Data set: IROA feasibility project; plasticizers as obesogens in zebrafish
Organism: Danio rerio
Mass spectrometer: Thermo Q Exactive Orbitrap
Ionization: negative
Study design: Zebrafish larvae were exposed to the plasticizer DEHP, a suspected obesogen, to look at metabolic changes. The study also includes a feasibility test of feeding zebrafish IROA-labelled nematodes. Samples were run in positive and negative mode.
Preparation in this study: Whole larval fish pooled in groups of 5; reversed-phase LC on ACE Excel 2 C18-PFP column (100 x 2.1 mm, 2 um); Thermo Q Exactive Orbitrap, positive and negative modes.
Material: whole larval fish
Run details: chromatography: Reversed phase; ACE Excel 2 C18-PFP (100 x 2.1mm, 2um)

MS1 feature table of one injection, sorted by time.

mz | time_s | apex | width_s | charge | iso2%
221.805 | 37 | 3.2e4 | 1 | - | -
154.974 | 37 | 1.4e5 | 1 | - | -
182.848 | 37 | 1.2e5 | 2 | - | -
184.849 | 37 | 1.0e5 | 2 | - | -
372.902 | 37 | 9.7e4 | 3 | - | -
259.078 | 37 | 8.9e4 | 1 | - | -
354.908 | 37 | 8.7e4 | 4 | - | -
275.056 | 37 | 8.7e4 | 1 | - | -
186.846 | 37 | 7.5e4 | 2 | - | -
180.849 | 37 | 7.1e4 | 1 | - | -
181.850 | 37 | 5.7e4 | 2 | - | -
370.885 | 37 | 5.6e4 | 2 | - | -
268.940 | 37 | 5.4e4 | 1 | - | -
183.851 | 37 | 4.9e4 | 2 | - | -
232.974 | 37 | 4.7e4 | 2 | - | -
194.878 | 37 | 4.7e4 | 1 | - | -
227.839 | 37 | 4.0e4 | 1 | - | -
357.926 | 37 | 3.6e4 | 1 | - | -
185.848 | 37 | 3.4e4 | 2 | - | -
225.840 | 37 | 2.9e4 | 1 | - | -
192.877 | 37 | 2.8e4 | 1 | - | -
186.965 | 37 | 2.8e4 | 2 | - | -
124.984 | 37 | 2.5e4 | 3 | - | -
238.891 | 37 | 2.4e4 | 2 | - | -
284.918 | 37 | 1.2e5 | 1 | - | -
222.935 | 37 | 1.0e5 | 1 | - | -
328.907 | 37 | 7.0e4 | 1 | - | -
343.044 | 37 | 5.7e4 | 1 | - | -
286.934 | 37 | 4.8e4 | 1 | - | -
327.065 | 37 | 4.5e4 | 1 | - | -
330.925 | 37 | 4.3e4 | 1 | - | -
232.915 | 37 | 3.4e4 | 1 | - | -
204.980 | 37 | 3.1e4 | 2 | - | -
131.082 | 37 | 2.8e4 | 1 | - | -
642.853 | 37 | 2.7e4 | 1 | - | -
360.925 | 38 | 8.3e4 | 1 | - | -
222.947 | 38 | 8.2e4 | 7 | - | -
411.030 | 38 | 4.3e4 | 1 | - | -
479.018 | 38 | 3.9e4 | 1 | - | -
132.995 | 38 | 3.1e4 | 2 | - | -
